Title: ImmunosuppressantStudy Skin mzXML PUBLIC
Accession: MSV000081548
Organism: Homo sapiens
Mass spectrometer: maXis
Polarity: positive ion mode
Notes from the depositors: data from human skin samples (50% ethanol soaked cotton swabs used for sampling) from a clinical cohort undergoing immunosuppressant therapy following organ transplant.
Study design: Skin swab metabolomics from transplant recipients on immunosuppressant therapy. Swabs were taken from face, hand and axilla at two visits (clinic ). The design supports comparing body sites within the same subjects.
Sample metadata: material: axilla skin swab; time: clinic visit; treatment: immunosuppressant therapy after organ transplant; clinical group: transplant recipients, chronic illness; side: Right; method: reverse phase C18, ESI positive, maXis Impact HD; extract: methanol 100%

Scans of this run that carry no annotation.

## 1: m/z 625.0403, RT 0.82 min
peak_mz: 622.029 623.032 540.005 477.988 393.970 558.015 541.009 475.993 455.987 415.971 331.954 413.976 289.943 204.974
Intensity: 100 38 17 10 6 6 5 5 4 4 3 2 2 2

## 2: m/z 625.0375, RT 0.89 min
peak_mz: 622.029 623.030 540.005 477.990 393.970 558.015 455.988 475.994 541.008 415.974 413.975 331.954
Intensity: 100 36 16 8 6 6 4 4 4 4 3 3

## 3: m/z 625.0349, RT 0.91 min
peak_mz: 622.029 623.031 540.005 477.989 475.994 541.009 558.018 393.971 455.986 413.976 331.954 415.972 289.944 559.017
Intensity: 100 37 14 7 5 5 5 4 3 3 2 2 2 2

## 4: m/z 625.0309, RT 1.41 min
peak_mz: 622.028 623.031 540.004 477.989 558.016 541.008 393.970 475.994 455.987 331.953 413.976 415.972 351.959
Intensity: 100 29 15 8 6 5 4 4 3 3 3 2 2

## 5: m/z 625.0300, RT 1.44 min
peak_mz: 622.028 623.030 540.006 477.988 558.015 393.969 541.008 475.993 413.976 331.952 455.987 415.972 373.964
Intensity: 100 33 16 7 6 5 5 5 4 4 3 3 3

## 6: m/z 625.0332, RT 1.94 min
peak_mz: 622.028 623.031 540.005 477.989 393.970 558.017 455.987 413.975 475.993 415.974 351.960 331.955 541.009 289.945
Intensity: 100 38 18 7 6 5 5 4 4 4 4 3 3 2

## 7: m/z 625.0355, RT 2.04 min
peak_mz: 622.029 623.031 540.005 477.988 558.017 393.972 475.992 541.009 455.986 351.962 413.977 331.955 415.974
Intensity: 100 38 14 8 6 5 4 4 3 3 3 2 2

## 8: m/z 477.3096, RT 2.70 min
peak_mz: 133.086 89.060 177.111 134.088 459.275 175.093 90.065 221.133 195.124 460.286 117.089 87.043 239.148 179.131
Intensity: 100 60 29 12 10 9 8 8 8 7 6 5 5 5

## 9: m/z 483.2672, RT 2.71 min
peak_mz: 481.262 483.267 481.190 178.044 329.247 403.153 463.778 371.926
Intensity: 100 16 7 4 4 3 3 3

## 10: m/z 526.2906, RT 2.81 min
peak_mz: 526.292 325.120 337.117 309.004 140.071 252.931 269.114
Intensity: 100 17 17 17 15 13 13

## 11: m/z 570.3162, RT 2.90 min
peak_mz: 570.315 211.064 253.131 288.926 388.965 479.372 345.987 259.110 286.945 437.857 442.863 276.044 401.850 434.982
Intensity: 100 33 32 31 27 27 25 25 25 25 25 24 24 24

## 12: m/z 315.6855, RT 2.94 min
peak_mz: 251.083 207.053 233.070 277.094 293.141 163.027 174.072 219.104 87.042 100.993 161.062 196.084 240.114 139.051
Intensity: 100 98 69 68 67 39 37 37 35 34 34 34 33 29
